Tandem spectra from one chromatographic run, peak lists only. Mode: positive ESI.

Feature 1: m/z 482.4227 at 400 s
mass: 103.0759 113.1332 118.0999 124.0808 133.0841 151.0983 157.1028 177.1127 195.1198 203.1151 221.1374 227.2376 239.1484 240.1539 265.1590 271.2653 283.1767 284.1785 285.1831 301.2817 315.2902 337.1008 381.1919 385.3116 403.3193 421.3290 431.3024 439.1690 449.3249 450.7944 451.2842 465.3782 466.3786 467.3849 479.0809 480.2256
Height: 4 4 4 4 14 5 3 18 5 4 8 6 5 5 5 4 38 4 4 5 6 5 4 5 4 5 5 4 6 7 4 100 22 4 4 5

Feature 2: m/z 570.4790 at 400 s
mass: 109.0501 127.1493 132.0424 133.0860 135.0984 141.1617 149.0062 155.1056 177.1077 184.2097 221.1405 245.0674 245.1474 253.2002 257.2468 265.1630 272.2720 306.2473 309.1924 315.2866 332.8724 354.2174 355.2022 359.3221 362.6980 371.2242 372.2278 377.3217 389.1966 399.9026 509.9848 510.9973 530.4965 553.4304 554.4282 555.3531
Height: 11 11 12 24 13 20 11 13 30 11 33 12 12 11 11 14 11 12 16 14 12 13 11 13 12 56 20 13 11 13 20 13 12 100 39 13

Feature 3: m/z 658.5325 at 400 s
mass: 117.0883 133.0870 136.1055 177.1111 199.1002 221.1336 240.9383 246.0697 249.1733 271.2691 302.0864 337.1101 344.9098 365.1672 445.4116 447.3733 449.2508 459.2775 460.2778 483.3507 494.6805 531.3073 535.8263 543.3826 561.3943 562.3995 578.3812 597.4549 619.3270 626.8953 641.4819 642.4839 647.9974 656.4955 656.9201 656.9884
Height: 25 37 21 48 20 24 21 21 22 25 25 20 23 22 20 29 20 37 24 23 24 21 29 37 82 31 21 25 21 21 88 100 30 29 23 27

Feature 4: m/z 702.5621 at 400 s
mass: 109.0605 131.0869 133.0889 142.9341 168.0320 177.1111 183.2104 191.1384 221.1323 229.1311 239.1448 267.3051 281.2384 283.2605 300.1165 315.2908 323.1934 351.8043 354.2160 367.3474 378.2144 393.2234 399.2468 490.2993 503.3008 536.8900 587.1115 587.4151 605.4286 606.4296 643.3294 680.9900 685.5086 686.5018 689.2487 700.5151
Height: 19 16 17 15 17 16 15 16 15 17 17 15 18 37 17 15 15 16 20 16 21 16 16 17 31 19 18 16 69 40 17 18 100 26 19 16

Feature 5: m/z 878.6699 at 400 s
mass: 135.0822 177.1113 179.1290 221.1337 270.2778 278.2257 279.0986 355.1985 399.3104 412.4882 580.2715 585.7104 670.4109 795.5577 796.4608 826.9338 830.3562 861.6109 862.5447 862.6136 873.5277 876.5725
Height: 66 60 54 57 66 63 63 60 57 60 60 57 66 66 63 63 66 100 54 66 77 40

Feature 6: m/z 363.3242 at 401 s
mass: 97.0985 106.0399 107.0711 113.1313 117.0672 119.0828 125.1351 127.1515 133.0859 135.0980 151.0963 152.0998 156.1323 163.0744 164.0819 165.0735 169.1947 177.0250 177.1127 184.0990 195.0698 195.1217 196.1248 198.0803 213.2171 242.7965 251.1669 257.2451 319.2824 361.3591
Height: 9 15 9 24 10 12 10 11 93 9 32 12 10 32 17 9 34 9 49 10 9 100 19 11 9 9 9 22 14 11

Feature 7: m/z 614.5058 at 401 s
mass: 113.1320 119.0894 133.0884 149.0207 173.1526 219.9054 236.8420 255.9059 260.2272 265.1606 267.1815 309.1923 315.2948 316.7846 320.3331 353.2264 360.7958 380.2779 397.2589 400.3677 410.2581 415.2514 427.8680 428.3575 432.3583 436.3444 462.0714 506.0743 516.8248 542.4830 597.3637 597.4595 598.4590 603.9578 612.4616 612.9436
Height: 15 24 20 12 12 13 13 14 14 17 15 22 19 17 13 12 14 12 12 13 12 16 17 14 14 15 13 14 14 13 15 100 74 32 15 13

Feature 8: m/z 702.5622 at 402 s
mass: 98.9854 117.0887 128.1510 133.0852 177.1128 178.1139 189.0441 205.1517 221.1380 230.8738 265.1725 266.1785 271.2591 302.1623 309.1833 315.2904 327.1931 328.0869 338.1929 365.1354 397.2402 422.3586 503.2968 520.9324 555.4374 605.4232 606.3627 606.4216 627.4727 641.4747 645.3830 685.5089 685.9014 686.5134 687.4985 700.5269
Height: 8 13 9 35 15 8 11 12 16 7 11 11 10 7 11 14 9 7 9 10 10 7 16 8 9 52 7 23 8 11 10 100 8 40 14 8

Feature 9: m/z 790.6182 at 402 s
mass: 101.0552 105.0344 123.0488 125.1262 128.0790 129.0687 135.1029 165.0863 171.0763 177.0940 183.1098 201.1063 227.2360 228.2411 248.0540 267.1705 273.1718 315.2875 323.1682 374.8963 401.2166 405.2958 441.2629 473.2822 484.2732 490.2506 555.1937 577.2919 591.3832 601.3180 693.4722 729.5637 773.5602 774.5635 775.5620 777.3970
Height: 16 32 16 19 18 16 20 16 16 52 21 28 19 16 21 18 57 25 18 19 25 19 17 23 19 19 18 26 21 25 75 21 100 61 22 23

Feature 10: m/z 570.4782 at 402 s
mass: 121.1003 133.0858 134.0927 161.1152 171.0972 177.1123 183.2095 184.2177 205.1403 217.9931 221.1401 266.1652 271.2623 283.1815 297.2388 309.1874 315.3036 327.2086 371.2274 383.2263 387.1635 472.2989 483.3855 492.1497 527.9943 528.5015 535.4303 539.2509 542.3580 553.4311 554.4341 555.4412 558.7833 568.4412 568.7795 568.9030
Height: 7 17 6 6 8 30 7 6 6 6 13 6 23 6 6 6 6 6 26 6 8 6 6 6 13 6 6 6 6 100 39 10 7 7 7 6

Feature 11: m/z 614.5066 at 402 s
mass: 105.0676 121.0238 127.1492 133.0862 137.0976 158.1086 177.1136 183.2072 221.1361 227.1221 227.2420 231.0430 287.1067 288.1992 315.2928 327.1976 327.9789 332.2305 347.7845 353.2208 362.2399 364.8403 383.8259 395.3037 400.3239 415.2537 416.2565 426.2533 492.0616 582.6971 596.4650 597.4575 598.4626 604.4443 612.4630 612.9651
Height: 8 7 8 11 7 7 12 8 22 8 8 8 7 9 17 7 7 7 7 8 10 8 8 7 7 40 13 7 8 8 8 100 39 12 21 12

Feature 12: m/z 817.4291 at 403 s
mass: 101.0620 105.0346 111.0430 123.0399 124.0787 129.0544 138.0902 147.0830 177.0902 178.0934 201.1121 202.1132 241.1127 273.1676 345.1261 377.2019 399.1796 423.1953 438.1694 441.2094 442.2192 477.1245 495.2662 538.5909 545.2367 546.2369 575.2057 579.3425 599.2882 641.3154 695.3656 696.3704 741.8860 745.3383 778.4042 815.4478
Height: 22 65 36 12 13 30 13 14 100 32 20 13 15 17 40 21 21 14 14 52 19 13 19 13 34 29 13 14 25 26 34 22 12 30 17 23

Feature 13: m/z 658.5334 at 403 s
mass: 107.0866 121.1003 122.0715 133.0844 136.0614 141.1073 161.1177 171.0972 177.1139 178.1124 179.1095 204.1591 220.1354 221.1378 228.2411 230.1494 309.1907 315.2875 316.2953 323.2014 355.2321 365.1328 397.2482 403.3489 415.2470 419.3567 459.2737 463.2560 487.2705 494.8086 597.4485 611.8976 624.3638 641.4832 642.4875 643.4867
Height: 10 10 10 28 12 10 9 10 23 10 10 9 9 24 18 11 21 20 9 10 9 13 15 11 12 14 18 12 10 11 14 10 10 100 42 18

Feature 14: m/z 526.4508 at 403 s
mass: 99.1160 111.1214 130.0735 133.0853 134.0914 152.1141 161.1151 164.9356 177.1113 181.1088 183.2118 205.1480 221.1362 242.9917 271.2660 283.1713 296.1821 309.1842 315.2940 317.2978 327.2020 328.2068 331.2296 344.6880 348.2964 356.2370 365.2202 425.7485 428.2583 465.3840 509.4047 510.4057 511.4151 513.2917 523.3514 524.7465
Height: 4 4 4 25 4 4 4 4 13 4 11 4 11 4 7 5 5 5 7 4 39 14 8 4 5 4 4 5 4 7 100 35 11 4 6 5

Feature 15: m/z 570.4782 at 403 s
mass: 127.1469 133.0843 146.0936 162.1388 175.1045 177.1125 183.2110 197.0128 221.1370 227.2390 240.1149 265.1573 279.1416 315.2951 316.2928 325.1907 331.2238 359.3244 369.3849 371.2262 372.2256 383.3041 417.3640 448.3576 493.4120 509.3893 510.4046 527.9897 548.5195 550.2484 553.4297 554.4367 555.2827 555.4392 559.9187 568.4388
Height: 21 34 14 11 11 32 16 15 11 15 12 12 12 11 14 11 12 17 12 73 27 11 11 12 13 21 11 12 12 12 100 74 13 19 19 12

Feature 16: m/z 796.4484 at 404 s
mass: 101.0587 105.0320 111.0451 131.0344 131.0686 154.9743 177.0914 178.0979 183.0995 201.1133 209.1118 229.1340 273.1718 311.1515 377.1955 391.2194 401.2148 413.1929 414.2099 474.2861 481.2328 499.3376 517.2180 577.3010 578.3004 601.3235 602.2985 604.3130 673.3662 701.4637 716.5300 777.4048 778.3934 785.4895 787.9490 794.6154
Height: 23 36 30 15 15 17 100 23 18 27 15 18 44 15 29 15 44 17 16 17 17 28 17 78 21 58 19 22 19 18 16 29 17 17 19 15

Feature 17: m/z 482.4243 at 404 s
mass: 125.1354 127.1499 133.0871 134.0926 135.1168 164.1042 175.1334 177.1133 178.1128 211.1384 221.1393 229.0227 231.1790 238.0013 239.1418 243.1002 265.1683 271.2636 283.1772 284.1796 290.2821 298.7402 315.2922 321.2344 381.1973 384.2453 384.7340 395.1139 411.7696 425.1416 445.2771 450.3384 465.3788 466.3839 480.2275 480.8796
Height: 5 13 25 6 5 5 6 24 6 6 9 5 6 6 6 6 6 12 73 10 6 6 10 6 5 12 9 6 6 7 6 6 100 20 10 6

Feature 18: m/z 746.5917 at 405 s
mass: 117.0934 133.0874 151.1006 201.1251 247.1311 271.2700 283.2657 316.2045 323.8369 327.1982 355.2832 359.3169 417.1934 471.2431 481.2459 484.3738 593.7682 649.1008 649.4548 729.5342 730.5380 731.5536 738.9871 739.7593 743.4667 744.3900
Height: 31 78 47 41 80 31 49 41 39 29 29 49 37 25 39 37 37 39 27 100 27 25 39 41 29 45

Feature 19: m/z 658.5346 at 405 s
mass: 111.1152 133.0859 161.1165 177.1131 179.1263 180.1176 185.0769 217.0461 219.1278 221.1407 227.2402 265.1652 271.2617 272.2632 283.1822 309.1915 315.2953 316.2892 325.3020 342.7346 344.3007 398.2661 416.2534 426.3232 459.2777 460.2787 509.4014 519.3456 548.8318 553.4278 554.0000 570.7419 597.3638 597.4480 641.4843 642.4830
Height: 6 43 8 34 7 7 6 6 5 12 6 8 14 7 6 5 12 12 6 6 5 6 7 6 22 7 7 6 7 10 5 6 6 8 100 43

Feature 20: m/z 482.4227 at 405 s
mass: 108.0847 127.1495 133.0859 134.0901 177.1110 183.2099 195.1171 199.1170 210.2260 221.1378 227.2449 232.1293 239.1471 255.2336 258.0062 265.1672 271.2639 273.2406 283.1747 284.1787 285.1730 315.2871 344.7953 359.3219 365.1595 368.3731 388.7496 400.2127 417.3195 426.2616 450.2805 453.7668 465.3782 465.4573 466.3812 479.9691
Height: 5 4 13 5 23 6 4 4 4 6 5 5 5 4 4 15 4 4 85 13 4 10 4 6 4 4 4 4 4 4 8 6 100 4 20 4

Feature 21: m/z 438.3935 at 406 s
mass: 95.0475 113.1278 114.9878 133.0872 141.1111 177.0356 177.1131 183.2136 195.1328 200.1423 200.9927 212.1329 221.1388 222.1489 239.1494 240.0873 240.1560 241.1559 271.2592 285.2402 301.1782 309.1838 319.2204 323.1004 339.2835 351.2079 356.2897 400.0536 415.1940 419.3568 421.3514 422.3522 423.3235
Height: 7 7 7 19 6 7 19 8 9 7 8 6 6 6 100 7 14 5 7 6 6 6 7 6 6 7 6 6 7 8 95 48 7

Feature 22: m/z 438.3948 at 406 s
mass: 95.0882 111.1110 113.0961 113.1341 117.0888 121.0654 133.0860 133.9408 134.0858 135.0914 137.1326 141.1153 141.1631 146.0889 151.1006 155.0982 160.9714 168.1273 177.1126 183.2123 184.2097 199.1227 221.1401 239.1497 240.1517 271.2638 285.2100 315.2869 340.2098 359.3322 418.2949 421.2930 421.3525 422.3544 423.3600 424.3479
Height: 3 3 3 3 3 3 19 3 3 3 3 5 5 3 5 4 3 3 16 7 4 3 3 100 22 6 3 4 6 4 3 4 98 17 3 4

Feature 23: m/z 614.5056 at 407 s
mass: 89.0586 105.0717 121.0348 121.1026 133.0857 141.1144 143.0863 169.1006 175.0072 177.1123 183.2099 184.2205 221.1398 227.2421 237.1390 265.1685 267.1685 299.1588 300.2887 309.1935 315.2867 323.3578 353.2303 355.1123 372.2335 397.2495 415.2518 416.2510 447.3691 509.4154 548.9157 575.3776 597.4554 598.4614 599.4624 608.3817
Height: 5 5 6 5 18 5 5 5 5 19 11 6 8 5 5 6 5 5 10 10 21 6 12 5 7 6 43 11 7 10 6 5 100 48 9 5

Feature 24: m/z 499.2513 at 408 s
mass: 105.0337 123.0445 177.0910 178.0931 377.1937 378.2002
Height: 17 4 100 11 14 3

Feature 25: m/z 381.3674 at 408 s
mass: 93.0692 95.0921 105.0731 107.0517 107.0887 109.1031 111.1194 125.1348 130.0781 133.1026 134.0973 141.1664 145.1004 147.1172 157.0996 159.1188 160.1199 163.1481 165.1655 173.1334 181.1704 181.1935 197.1273 199.1507 215.1814 227.1283 229.1913 241.1945 255.2084 261.2610 289.2872 343.2280 378.8990
Height: 28 27 41 23 23 20 23 19 24 36 24 27 35 16 31 49 27 28 34 100 34 29 48 24 37 24 23 31 23 27 30 27 23

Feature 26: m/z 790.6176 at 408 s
mass: 127.1515 133.0870 138.1286 173.0401 177.0965 189.1262 221.1484 224.1596 227.2391 239.1429 257.1479 265.1613 271.2543 281.0050 281.1450 295.2386 352.0952 365.2051 366.2203 382.8723 387.8681 397.2303 485.3240 521.2140 591.3326 608.0433 641.5001 655.1063 694.7349 698.3923 773.5580 774.5673 775.5511 783.5216 784.4785 787.4616
Height: 38 76 48 40 54 44 44 44 42 46 52 34 32 40 52 46 48 42 46 40 40 42 38 70 30 44 44 32 54 50 100 64 28 34 38 68

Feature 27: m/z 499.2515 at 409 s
mass: 105.0333 123.0436 177.0912 178.0943 377.1967 378.1992
Height: 16 3 100 9 11 4

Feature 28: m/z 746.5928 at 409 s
mass: 89.0605 133.0885 135.1007 171.1076 177.1112 184.0775 218.9101 250.1597 265.1696 271.2592 283.2592 309.1853 315.2985 353.1443 355.2835 408.2071 415.2629 421.2685 485.3148 547.3247 549.3303 582.8317 618.6493 649.4406 727.8466 729.5397 730.5396 731.3803 731.5357 738.9866 744.5276
Height: 18 62 15 17 27 23 15 15 27 15 17 25 13 16 23 15 16 15 15 21 15 18 17 15 17 100 52 16 16 16 38

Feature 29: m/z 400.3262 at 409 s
mass: 101.0593 105.0697 111.0081 120.0808 129.0184 139.0016 155.1105 157.0137 185.0806 195.1254 213.0779 217.0347 259.1528 269.1301 270.9123 273.0920 282.0759 329.1623 345.1757 354.1763 361.2191 364.3166 367.2903 391.7227 398.2962 398.3951
Height: 12 12 26 13 51 42 12 82 62 14 43 46 100 10 15 25 12 18 12 12 13 13 12 13 14 14

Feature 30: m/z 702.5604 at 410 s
mass: 93.0711 94.0712 133.0867 174.1377 175.0977 177.1117 183.2084 207.1099 239.1486 253.2856 265.1604 265.1824 267.1647 283.1793 283.2580 309.2748 311.2513 315.2857 330.1898 352.2519 359.3283 363.1958 381.2362 410.3508 425.2032 437.3417 441.2710 447.3984 503.3048 504.2949 669.4485 685.5115 686.5100 687.5102 695.4896 699.4907
Height: 14 15 57 12 25 20 12 16 14 12 14 23 15 13 20 12 20 27 15 16 15 20 12 14 15 12 13 13 44 19 17 100 89 27 15 12

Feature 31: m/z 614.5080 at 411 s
mass: 114.1301 133.0840 175.1228 177.1112 183.2107 188.0149 201.0743 212.1385 221.1364 227.2397 248.0289 265.1653 271.2659 273.2043 283.1755 309.1956 309.2770 315.2820 327.2000 350.7719 353.1852 371.2378 372.2255 415.2527 416.2662 457.2928 492.1276 534.3450 566.1530 595.4165 597.4539 598.4596 599.2601 599.4633 605.4327 611.3320
Height: 4 19 4 14 14 4 4 4 10 4 4 9 8 4 8 7 4 8 7 4 4 8 7 30 7 4 4 4 4 4 100 30 4 6 4 4

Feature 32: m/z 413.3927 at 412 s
mass: 101.0592 105.0492 105.0694 121.0653 133.0872 141.1805 143.0900 143.1100 145.1053 151.0952 152.1007 157.0992 159.1142 160.1285 175.1477 177.1266 205.1859 213.1645 219.0512 235.2414 255.2193 258.2361 259.2103 260.2066 283.2390 287.2684 297.2591 301.1349 306.9155 311.2757 333.2991 334.3015 357.2396 395.3686 396.3705 411.3547
Height: 14 14 25 15 31 14 14 14 21 100 18 23 36 17 14 34 24 22 14 31 16 16 14 20 15 19 17 15 16 14 89 29 14 96 77 16

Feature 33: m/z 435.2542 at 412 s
mass: 103.0355 113.1256 133.0919 143.1100 151.0957 154.9817 169.0126 177.0091 195.1225 195.1420 207.1184 239.1501 239.8192 257.1956 262.2549 271.2558 276.1534 320.9204 354.6664 355.2812 356.2786 357.2809 393.3060 396.3768 397.3559 404.6556 414.3741 417.3315 418.2946 418.3312 421.3525 422.3504 432.3499 433.3302
Height: 7 8 11 8 17 8 7 8 8 9 9 74 9 10 9 8 7 9 7 100 18 9 9 5 8 8 6 8 8 8 45 8 7 7

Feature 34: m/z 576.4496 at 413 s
mass: 107.0855 115.0538 115.0752 119.0842 133.1068 135.1122 141.0530 159.1254 163.1480 173.1318 229.0799 247.2405 261.1099 283.2693 289.1484 297.2541 332.1979 381.2788 393.1901 395.3898 396.3623 413.3777 414.3774 415.3886 465.2993 481.3419 557.4124 558.4355
Height: 9 13 13 16 18 13 10 13 10 12 14 13 12 9 10 10 13 13 11 10 10 100 73 13 10 11 8 11

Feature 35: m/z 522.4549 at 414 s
mass: 133.0854 135.0984 145.0718 145.1232 165.1272 177.1102 217.1781 218.1783 221.1409 223.1173 263.9578 265.1543 275.0776 283.1784 289.2328 301.1403 309.1948 313.0238 315.2912 319.2311 327.1975 327.2708 331.1987 338.0981 342.1792 367.0655 371.2484 407.3038 451.1534 460.1547 494.2429 505.4119 507.3635 507.4979 509.4036 510.4268
Height: 15 7 9 45 7 21 11 8 8 8 8 7 10 12 11 7 8 8 9 8 39 8 8 7 8 7 8 8 8 9 9 10 7 8 100 8

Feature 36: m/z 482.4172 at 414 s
mass: 95.0921 99.1141 110.0990 117.0909 133.0841 135.0984 141.1145 148.0201 151.0958 154.9299 155.1106 177.1105 178.1060 183.2077 193.1199 195.1238 210.1178 210.9445 221.1444 271.2602 272.2691 283.1758 284.1793 285.1779 305.1662 315.2870 353.1593 357.1835 395.2130 401.1520 410.7981 421.3537 431.3202 465.3801 466.3850 467.3823
Height: 4 3 3 3 19 3 3 3 3 4 4 15 3 6 3 5 4 4 5 6 6 75 9 3 4 7 3 3 4 4 3 9 7 100 24 5

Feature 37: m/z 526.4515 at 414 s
mass: 111.0470 117.0931 127.1503 133.0866 134.0905 135.0892 168.1093 177.1125 183.2078 195.1292 196.9823 197.1553 215.1611 221.1370 239.1552 271.2625 272.2709 282.8612 283.1718 309.1898 315.2879 327.2015 328.2045 393.2314 421.3462 465.3802 489.3665 509.4044 510.4072 511.4074 515.9577
Height: 2 2 2 23 4 4 2 14 4 2 2 2 2 11 5 4 4 2 7 4 5 55 16 2 2 4 3 100 32 6 2

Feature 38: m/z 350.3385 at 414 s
mass: 99.0804 107.0723 127.1515 133.0878 134.0882 141.0932 142.1698 151.0975 152.0988 163.1151 170.9621 313.3053 329.1937 333.3011
Height: 7 8 11 12 7 7 7 100 20 8 8 7 8 14

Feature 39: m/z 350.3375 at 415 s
mass: 119.0863 123.1128 127.1478 128.1174 133.0860 151.0975 152.0992 172.9957 177.1521 183.2078 215.1435 220.1001 251.1544 309.1804 309.2153 333.3005 334.3013 335.2999 341.2016
Height: 24 5 6 4 21 100 8 4 4 3 5 5 4 4 4 19 5 4 4

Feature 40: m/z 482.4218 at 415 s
mass: 113.9625 131.1005 133.0852 139.1141 141.1108 156.9981 177.1131 178.1166 179.1157 180.9751 183.2118 221.1418 222.8103 227.2354 243.1530 246.9500 257.2531 271.2633 283.1743 284.1794 285.1766 333.2861 336.6738 399.3098 400.3093 412.1532 413.9472 432.1228 437.6870 443.2617 457.2379 465.3783 466.3804 467.3855 479.2329 480.3177
Height: 4 3 22 4 4 4 6 4 4 4 7 7 4 5 4 4 4 6 58 15 4 4 4 7 8 4 4 4 4 4 4 100 22 7 4 4

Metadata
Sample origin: Homo sapiens
Mass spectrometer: maXis
Sample: material: skin swab
Study: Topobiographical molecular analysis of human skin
